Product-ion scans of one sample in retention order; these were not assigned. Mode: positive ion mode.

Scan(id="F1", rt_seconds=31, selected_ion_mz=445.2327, peak_mz=[59.0630, 94.9312, 98.9749, 136.9401, 136.9737, 180.9652, 218.9370, 219.0712, 255.0258, 283.0947, 325.0229, 325.1122, 341.0060, 343.1147, 343.1349, 371.1778, 385.0485, 385.1231, 403.1277, 403.1996, 409.1159, 445.2299], abundance=[277, 11, 8, 12, 20, 11, 9, 8, 12, 7, 6, 26, 35, 6, 17, 9, 9, 26, 9, 16, 11, 1000])

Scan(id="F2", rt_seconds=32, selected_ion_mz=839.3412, peak_mz=[425.1356, 453.1665, 839.3375], abundance=[507, 1000, 146])

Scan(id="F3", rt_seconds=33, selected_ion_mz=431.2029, peak_mz=[105.0668, 107.0864, 112.8965, 115.0578, 119.0824, 129.0477, 129.0589, 133.0653, 157.0965, 273.0730, 279.1186, 297.1313, 311.1091, 371.1266, 371.1564, 395.1505, 413.2089, 413.2476], abundance=[81, 30, 92, 62, 63, 33, 33, 1000, 36, 95, 96, 645, 76, 167, 189, 143, 117, 88])

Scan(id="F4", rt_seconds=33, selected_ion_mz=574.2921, peak_mz=[86.0984, 104.1086, 120.9662, 133.0856, 177.1154, 184.0709, 187.1225, 287.0803, 347.0975, 348.1121, 391.2290, 514.1832, 514.2123, 514.2347, 515.2172, 515.2664, 556.3032, 557.3980, 574.2913], abundance=[6, 31, 24, 16, 6, 24, 8, 32, 35, 6, 15, 69, 7, 7, 260, 14, 7, 9, 1000])

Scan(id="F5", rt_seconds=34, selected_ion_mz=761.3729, peak_mz=[375.1963, 409.1597, 425.1370, 426.1359, 437.1946, 453.1699, 453.1981, 455.1680], abundance=[43, 53, 1000, 80, 49, 344, 24, 30])

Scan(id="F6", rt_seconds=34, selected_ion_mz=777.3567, peak_mz=[119.0815, 355.0774, 363.2363, 391.1839, 409.1550, 415.2126, 416.2135, 416.2339, 425.1430, 427.1339, 432.2248, 433.2368, 437.1797, 437.2073, 440.1978, 451.7066, 453.1678, 454.1719, 455.1669, 717.2374, 717.2641, 777.3514], abundance=[33, 29, 195, 135, 46, 267, 62, 46, 660, 47, 141, 71, 47, 79, 48, 32, 1000, 48, 266, 20, 122, 443])

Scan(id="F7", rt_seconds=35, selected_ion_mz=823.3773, peak_mz=[409.1619, 437.1942, 453.1678], abundance=[230, 1000, 57])

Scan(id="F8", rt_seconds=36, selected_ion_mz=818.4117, peak_mz=[119.0856, 135.0801, 281.1375, 387.1804, 404.2067, 415.2118, 432.2385, 818.4095], abundance=[111, 30, 58, 247, 137, 1000, 509, 217])

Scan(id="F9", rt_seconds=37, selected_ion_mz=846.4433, peak_mz=[119.0861, 135.0806, 281.1387, 295.1172, 397.2014, 415.2111, 432.2377, 846.4416], abundance=[121, 39, 86, 22, 23, 1000, 414, 162])

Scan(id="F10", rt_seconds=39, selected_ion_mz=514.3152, peak_mz=[83.0893, 100.1132, 119.0869, 124.9937, 125.9940, 135.0765, 185.0147, 186.0122, 233.0496, 234.0525, 281.1349, 281.1532, 380.1100, 415.2124, 454.1638, 472.1656, 472.1920, 497.1984, 514.3150], abundance=[5, 135, 67, 20, 9, 8, 14, 7, 20, 11, 14, 11, 10, 132, 93, 9, 8, 5, 1000])

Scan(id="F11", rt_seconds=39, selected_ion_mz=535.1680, peak_mz=[184.0736, 437.1927, 453.1668, 535.1681], abundance=[54, 79, 1000, 148])

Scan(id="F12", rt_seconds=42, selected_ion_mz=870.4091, peak_mz=[453.1695, 454.1726, 455.1709, 456.1721], abundance=[215, 421, 1000, 791])

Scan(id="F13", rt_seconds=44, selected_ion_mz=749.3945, peak_mz=[437.1927, 453.1671, 454.1694, 455.1678, 731.3822, 749.3931], abundance=[31, 1000, 69, 161, 36, 346])

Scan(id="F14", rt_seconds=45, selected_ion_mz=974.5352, peak_mz=[184.0718, 542.3247, 560.3359, 654.4180, 974.5291], abundance=[33, 804, 1000, 38, 151])

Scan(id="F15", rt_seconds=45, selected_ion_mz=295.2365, peak_mz=[67.0562, 79.0549, 81.0353, 81.0700, 91.0547, 93.0706, 95.0498, 105.0708, 107.0849, 121.0999, 133.0653, 133.1011, 135.1167, 147.1165, 149.1318, 151.1116, 161.1331, 179.1413, 231.2145, 249.2229, 259.2058, 277.2160], abundance=[49, 40, 38, 41, 29, 42, 35, 34, 40, 29, 76, 39, 42, 46, 29, 84, 51, 136, 39, 57, 58, 1000])

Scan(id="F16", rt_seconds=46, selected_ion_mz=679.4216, peak_mz=[264.1958, 265.1967, 265.2278, 341.1782, 359.1973, 365.1826, 377.1936, 383.1883, 385.2141, 432.2436, 437.1954, 453.1667, 661.4153, 679.4254], abundance=[52, 40, 21, 361, 1000, 84, 55, 57, 30, 23, 34, 147, 137, 728])

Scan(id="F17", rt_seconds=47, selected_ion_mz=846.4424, peak_mz=[119.0853, 135.0799, 281.1379, 415.2116, 432.2385, 846.4434], abundance=[93, 27, 63, 1000, 285, 111])

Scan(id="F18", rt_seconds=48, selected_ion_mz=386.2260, peak_mz=[83.0500, 175.0153, 227.0467, 257.0571, 313.1209, 369.1836], abundance=[88, 53, 38, 116, 1000, 925])

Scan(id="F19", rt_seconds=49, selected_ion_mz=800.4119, peak_mz=[119.0854, 135.0816, 281.1384, 313.1196, 369.1844, 386.2097, 415.2135, 432.2393, 453.1684, 454.1688, 800.4177], abundance=[110, 29, 54, 132, 590, 301, 1000, 262, 60, 69, 216])

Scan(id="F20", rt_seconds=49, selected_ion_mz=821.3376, peak_mz=[407.1402, 437.1927, 453.1679, 821.3491], abundance=[129, 28, 1000, 130])

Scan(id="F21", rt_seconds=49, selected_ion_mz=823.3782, peak_mz=[407.1435, 408.1436, 409.1754, 437.1951, 453.1635, 454.1724, 455.1704, 823.3749], abundance=[31, 22, 191, 1000, 103, 114, 237, 433])

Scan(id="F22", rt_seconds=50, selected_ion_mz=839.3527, peak_mz=[425.1471, 425.2532, 453.1683, 454.1777, 455.1660, 779.4125, 839.3481], abundance=[463, 23, 1000, 29, 25, 34, 187])

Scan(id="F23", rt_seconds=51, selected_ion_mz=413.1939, peak_mz=[105.0719, 111.0424, 119.0859, 129.0561, 133.0645, 135.0792, 151.0762, 261.1064, 263.1244, 278.2469, 279.1227, 353.2296, 395.1906, 395.2006, 396.2338, 396.2985, 396.3307, 396.3742, 413.1953], abundance=[64, 36, 84, 25, 863, 55, 34, 27, 70, 28, 575, 50, 80, 41, 33, 122, 25, 33, 1000])

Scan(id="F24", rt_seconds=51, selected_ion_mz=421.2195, peak_mz=[119.0831, 153.0737, 185.1009, 215.1189, 240.9837, 257.0048, 258.9966, 275.0175, 287.1463, 341.1842, 342.1783, 343.1906, 359.1895, 361.1970, 379.2130, 421.2198], abundance=[6, 84, 6, 6, 8, 9, 20, 6, 165, 13, 17, 100, 16, 86, 19, 1000])

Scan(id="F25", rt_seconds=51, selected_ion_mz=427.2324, peak_mz=[59.0619, 89.0584, 133.0849, 159.0821, 283.1707, 284.1685, 313.1171, 323.0431, 349.1704, 365.1963, 367.1773, 367.2040, 367.2179, 367.2327, 409.2067, 410.2388, 410.3144, 427.2374], abundance=[303, 12, 21, 12, 20, 6, 19, 7, 10, 7, 18, 7, 18, 7, 11, 11, 59, 1000])

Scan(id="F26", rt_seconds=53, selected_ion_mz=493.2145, peak_mz=[97.0786, 104.1056, 165.0338, 175.0177, 184.0769, 307.1092, 308.1093, 331.1292, 364.1699, 377.0990, 387.1877, 395.1078, 420.2424, 433.2910, 451.1649, 476.2217, 476.3023, 493.2098], abundance=[14, 15, 19, 212, 119, 51, 102, 460, 250, 297, 139, 170, 60, 30, 678, 32, 365, 1000])

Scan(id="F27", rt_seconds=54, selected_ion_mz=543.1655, peak_mz=[184.0737, 185.0805, 413.0498, 469.1174, 470.1226, 487.1031, 526.1841, 543.1681], abundance=[59, 14, 21, 33, 111, 610, 161, 1000])

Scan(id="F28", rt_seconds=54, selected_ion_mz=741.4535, peak_mz=[287.1431, 309.2424, 327.2463, 327.2598, 341.1771, 343.2187, 415.2085, 420.2111, 421.1653, 421.2204, 421.2586, 423.1610, 437.1968, 439.2199, 453.1788, 663.4228, 679.3297, 681.1690, 681.4424, 741.4496], abundance=[60, 37, 102, 40, 36, 57, 73, 34, 62, 1000, 34, 66, 23, 47, 65, 32, 29, 33, 54, 330])

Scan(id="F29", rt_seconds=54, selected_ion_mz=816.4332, peak_mz=[119.0868, 133.0653, 135.0807, 251.1269, 263.1297, 281.1398, 385.2013, 401.1976, 402.2270, 415.2126, 432.2395, 437.1907, 438.1925, 439.2471, 449.1516, 453.1692, 457.2501, 474.2859, 496.2262, 522.2321, 816.4385], abundance=[108, 117, 29, 425, 22, 90, 315, 65, 229, 1000, 315, 30, 49, 40, 82, 22, 21, 101, 46, 37, 308])

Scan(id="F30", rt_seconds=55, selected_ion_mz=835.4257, peak_mz=[287.1454, 419.1753, 420.2186, 421.1468, 421.2180, 437.1925, 439.2313, 449.1498, 453.1724, 775.3833, 775.4131, 835.4178], abundance=[27, 20, 25, 31, 1000, 578, 29, 31, 100, 44, 23, 723])

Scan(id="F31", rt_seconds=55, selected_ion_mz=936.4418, peak_mz=[119.0859, 281.1379, 393.0869, 415.2120, 432.2392, 449.1476, 466.1719, 505.2165, 522.2376, 919.3976, 936.4423], abundance=[86, 117, 82, 1000, 290, 593, 23, 50, 232, 30, 561])

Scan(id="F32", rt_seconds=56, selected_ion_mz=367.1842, peak_mz=[79.0585, 93.0690, 119.0880, 133.0621, 138.1042, 156.0925, 171.1194, 201.0509, 217.1212, 307.0219, 307.1876, 314.2655, 331.1830, 331.2626, 332.2215, 332.2696, 349.2168, 349.2667, 350.2021, 350.2522, 350.2795, 350.2985], abundance=[124, 147, 272, 224, 107, 175, 350, 112, 108, 288, 320, 129, 277, 133, 133, 748, 1000, 239, 102, 102, 171, 205])

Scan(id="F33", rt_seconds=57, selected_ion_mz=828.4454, peak_mz=[119.0855, 247.1348, 263.1299, 281.1489, 324.1562, 324.2498, 372.3067, 397.1989, 399.1970, 413.1925, 414.2268, 415.2107, 432.2342, 438.1999, 449.1374, 453.1728, 460.2627, 486.2817, 505.2236, 527.1910, 530.2043, 828.4382], abundance=[187, 33, 135, 35, 45, 62, 28, 1000, 53, 38, 864, 628, 211, 33, 40, 74, 59, 28, 28, 29, 36, 387])

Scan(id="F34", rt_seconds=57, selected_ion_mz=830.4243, peak_mz=[119.0859, 135.0791, 281.1422, 325.2496, 326.2680, 343.1305, 398.2050, 399.1953, 399.2238, 399.2456, 415.2110, 416.2220, 431.1893, 432.2378, 433.2417, 438.1925, 449.1401, 488.2581, 733.5498, 812.4879, 813.3923, 830.4214], abundance=[106, 32, 62, 49, 23, 128, 65, 589, 41, 24, 1000, 340, 31, 362, 53, 23, 42, 34, 57, 21, 52, 309])

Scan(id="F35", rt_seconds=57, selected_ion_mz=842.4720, peak_mz=[303.2323, 337.2519, 338.2832, 393.0825, 397.1943, 427.2190, 428.1445, 437.1984, 438.2027, 439.2537, 444.2506, 449.1476, 451.1599, 457.2586, 466.1711, 474.2935, 488.1135, 505.2105, 522.2395, 544.1816, 751.3545, 842.4764], abundance=[117, 23, 35, 137, 26, 37, 27, 50, 51, 26, 51, 1000, 29, 35, 36, 22, 26, 115, 405, 44, 34, 330])

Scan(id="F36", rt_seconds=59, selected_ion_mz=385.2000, peak_mz=[119.0863, 121.0620, 130.0526, 133.0645, 233.1218, 251.1289, 325.2056, 367.1798, 367.1976, 367.2180, 368.2788], abundance=[22, 27, 28, 1000, 25, 489, 65, 31, 23, 23, 85])

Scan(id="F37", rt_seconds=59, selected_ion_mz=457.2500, peak_mz=[59.0623, 59.0847, 88.1159, 119.0847, 133.1036, 135.0803, 161.1316, 171.1053, 183.0903, 198.9933, 230.2421, 281.1443, 328.2542, 337.2050, 341.1809, 355.2125, 397.1164, 397.1755, 397.2115, 397.2228, 423.2302, 457.2497], abundance=[153, 9, 16, 32, 42, 22, 94, 12, 13, 13, 22, 24, 17, 172, 22, 69, 9, 19, 24, 37, 10, 1000])

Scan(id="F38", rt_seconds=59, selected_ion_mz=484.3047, peak_mz=[88.0785, 88.1134, 89.0614, 100.1146, 177.1116, 251.1224, 327.1968, 327.2128, 346.2216, 388.2230, 467.1588, 467.3480, 484.3068], abundance=[12, 435, 31, 39, 39, 21, 71, 59, 24, 26, 99, 28, 1000])

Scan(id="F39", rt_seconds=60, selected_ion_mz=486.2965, peak_mz=[88.0782, 88.1128, 102.1316, 119.0817, 173.1329, 413.1690, 469.2657, 486.2973], abundance=[11, 377, 16, 15, 18, 28, 128, 1000])

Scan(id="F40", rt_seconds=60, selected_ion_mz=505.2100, peak_mz=[105.0688, 163.0178, 337.0264, 385.2185, 393.0857, 408.3449, 423.1617, 425.3589, 449.1512], abundance=[36, 22, 555, 34, 1000, 35, 71, 36, 893])

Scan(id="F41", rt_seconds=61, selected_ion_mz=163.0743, peak_mz=[51.0254, 73.0653, 77.0408, 105.0351, 107.0871, 135.0825, 163.0777], abundance=[115, 28, 528, 1000, 34, 51, 729])

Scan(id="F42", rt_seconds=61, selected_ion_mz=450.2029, peak_mz=[115.0510, 119.0856, 135.0791, 163.0168, 260.9948, 262.0002, 299.1098, 337.0279, 338.0300, 393.0866, 394.0903, 397.2979, 397.3166, 415.3108, 433.1750, 433.3301], abundance=[26, 425, 50, 25, 98, 36, 46, 189, 247, 183, 739, 33, 71, 41, 1000, 28])

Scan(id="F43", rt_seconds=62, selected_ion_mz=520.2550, peak_mz=[184.0728, 217.0983, 353.1914, 447.1707, 502.3451, 503.2326, 520.2559], abundance=[33, 92, 42, 123, 23, 1000, 121])

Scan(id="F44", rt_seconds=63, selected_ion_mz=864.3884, peak_mz=[163.0760, 184.0720, 343.1660, 360.1808, 385.1600, 393.0945, 415.2109, 449.1455, 468.3081, 495.2141, 522.2420, 740.1606, 804.1712], abundance=[126, 72, 39, 181, 21, 21, 151, 299, 1000, 212, 97, 29, 90])

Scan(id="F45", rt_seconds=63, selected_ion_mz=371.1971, peak_mz=[59.0630, 95.0860, 129.0569, 129.0683, 151.0739, 157.1026, 175.0142, 185.1348, 203.0785, 211.2084, 225.0897, 231.0770, 259.0756, 268.2637, 293.1810, 298.1487, 311.1735, 315.1364, 336.1965, 353.2290, 353.2675, 371.1971], abundance=[733, 35, 58, 41, 29, 135, 208, 111, 26, 17, 18, 36, 122, 746, 31, 31, 95, 788, 55, 90, 34, 1000])

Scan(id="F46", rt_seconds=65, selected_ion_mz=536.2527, peak_mz=[260.9905, 279.1221, 337.0232, 393.0861, 399.1828, 449.1490, 466.1785, 519.2328, 536.2545], abundance=[58, 46, 115, 511, 39, 1000, 86, 184, 210])

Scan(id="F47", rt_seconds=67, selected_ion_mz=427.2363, peak_mz=[59.0629, 88.1087, 111.0957, 149.0230, 232.9768, 323.0360, 329.1104, 329.1271, 337.2018, 341.0309, 341.0418, 395.1841, 410.4070, 427.2347], abundance=[341, 26, 12, 14, 17, 10, 20, 31, 21, 10, 31, 34, 23, 1000])

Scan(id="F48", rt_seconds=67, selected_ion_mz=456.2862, peak_mz=[59.0617, 88.0835, 88.1123, 133.0617, 156.1380, 337.2025, 337.2166, 344.9443, 398.2496, 402.9926, 414.0319, 438.0853, 439.2425, 456.2872], abundance=[148, 18, 392, 11, 161, 69, 17, 17, 37, 75, 76, 59, 79, 1000])

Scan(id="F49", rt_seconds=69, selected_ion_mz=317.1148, peak_mz=[57.0733, 82.0735, 98.1066, 98.9772, 124.1170, 136.9288, 155.1100, 156.1435, 190.1589, 196.9222, 196.9455, 196.9556, 241.1977, 245.2278, 256.9641, 257.0701, 264.2384, 274.9686, 282.2465, 300.2256, 300.2626, 317.1162], abundance=[22, 20, 51, 64, 37, 26, 27, 73, 30, 31, 41, 167, 23, 23, 576, 24, 72, 140, 356, 38, 338, 1000])

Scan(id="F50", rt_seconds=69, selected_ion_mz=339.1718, peak_mz=[98.9756, 119.0891, 128.0633, 158.9957, 177.0023, 177.0123, 218.9338, 219.0190, 219.0491, 219.0662, 219.0929, 227.0408, 237.0282, 256.9672, 268.2142, 278.9604, 279.0393, 279.0711, 283.1093, 304.2390, 321.2971, 339.1768], abundance=[499, 109, 245, 1000, 122, 122, 222, 378, 121, 74, 99, 373, 128, 80, 82, 195, 222, 167, 500, 232, 119, 368])

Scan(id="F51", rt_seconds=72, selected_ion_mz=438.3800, peak_mz=[89.0626, 125.0999, 133.0889, 184.0768, 227.1981, 239.1514, 239.1738, 256.9598, 257.9718, 274.9747, 385.3201, 420.3022, 421.3257, 421.3561, 421.3894, 438.3832], abundance=[206, 20, 187, 118, 26, 899, 54, 238, 56, 58, 51, 143, 36, 376, 36, 1000])

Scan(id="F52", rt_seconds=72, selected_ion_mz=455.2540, peak_mz=[59.0629, 119.0831, 150.0234, 455.2491], abundance=[770, 85, 57, 1000])

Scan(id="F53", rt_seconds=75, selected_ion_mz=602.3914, peak_mz=[104.1070, 184.0732, 526.3270, 544.3392, 602.3927], abundance=[25, 128, 55, 1000, 106])

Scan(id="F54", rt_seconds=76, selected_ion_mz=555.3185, peak_mz=[86.1007, 104.1079, 184.0744, 330.0298, 351.2155, 463.2074, 486.2842, 495.1691, 495.1884, 502.3225, 507.2490, 510.2682, 510.2880, 513.1726, 520.3361, 526.3302, 531.2459, 542.3079, 542.3289, 544.3399, 550.3178, 555.3254], abundance=[23, 87, 100, 23, 35, 29, 25, 68, 39, 35, 195, 30, 29, 25, 83, 226, 73, 30, 35, 350, 25, 1000])

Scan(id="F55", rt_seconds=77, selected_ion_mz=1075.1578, peak_mz=[104.1069, 184.0730, 520.3419, 521.3478, 534.3528, 544.3373, 815.4919, 983.5492, 1039.6696, 1061.6477, 1062.6627, 1063.6614, 1064.6653, 1072.2080, 1075.1566], abundance=[6, 6, 15, 6, 7, 12, 6, 6, 5, 11, 11, 15, 15, 5, 1000])

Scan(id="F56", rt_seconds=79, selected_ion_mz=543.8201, peak_mz=[86.0984, 104.1083, 125.0011, 184.0742, 258.1113, 484.2556, 526.3294, 543.8270], abundance=[42, 224, 53, 1000, 22, 52, 455, 71])

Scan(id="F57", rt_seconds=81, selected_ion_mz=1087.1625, peak_mz=[104.1089, 184.0745, 484.2615, 520.3377, 526.3326, 542.3230, 543.3268, 544.3411, 545.3423, 558.3580, 566.3196, 567.3270, 568.3425, 647.4434, 1063.6486, 1063.6913, 1064.6630, 1083.6768, 1084.2092, 1085.6321, 1087.1571], abundance=[8, 26, 7, 44, 22, 12, 23, 325, 8, 10, 19, 10, 50, 18, 7, 9, 9, 12, 7, 9, 1000])

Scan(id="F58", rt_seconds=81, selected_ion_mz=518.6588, peak_mz=[86.0960, 88.1146, 104.1031, 104.1117, 146.9807, 178.0914, 184.0731, 313.2748, 438.3692, 459.2525, 500.3141, 501.2479], abundance=[65, 65, 71, 71, 126, 139, 1000, 277, 218, 968, 350, 78])

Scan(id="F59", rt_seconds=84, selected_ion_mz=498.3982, peak_mz=[86.0962, 124.9985, 133.0847, 177.1109, 184.0723, 185.0765, 186.0770, 327.2046, 480.3334, 481.3709, 496.7470, 498.3994], abundance=[27, 48, 37, 21, 1000, 422, 341, 118, 114, 58, 26, 327])

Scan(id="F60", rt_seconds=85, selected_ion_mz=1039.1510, peak_mz=[104.1058, 184.0714, 483.2586, 496.3339, 502.3267, 518.3096, 518.3354, 519.3249, 520.3387, 521.3344, 534.3442, 542.3210, 543.3254, 544.3416, 623.4291, 810.4856, 1015.6744, 1016.6500, 1035.3616, 1036.3905, 1037.6195, 1039.1567], abundance=[11, 44, 17, 26, 13, 15, 12, 8, 241, 11, 11, 10, 17, 41, 15, 20, 30, 11, 14, 9, 10, 1000])

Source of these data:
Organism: Rattus norvegicus
Feeding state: Fed
Genotype: high capacity runner
Time: 52 weeks of diet
Treatment: ad libitum feeding
Material: plasma
Method: reversed phase LC-QTOF
Dataset: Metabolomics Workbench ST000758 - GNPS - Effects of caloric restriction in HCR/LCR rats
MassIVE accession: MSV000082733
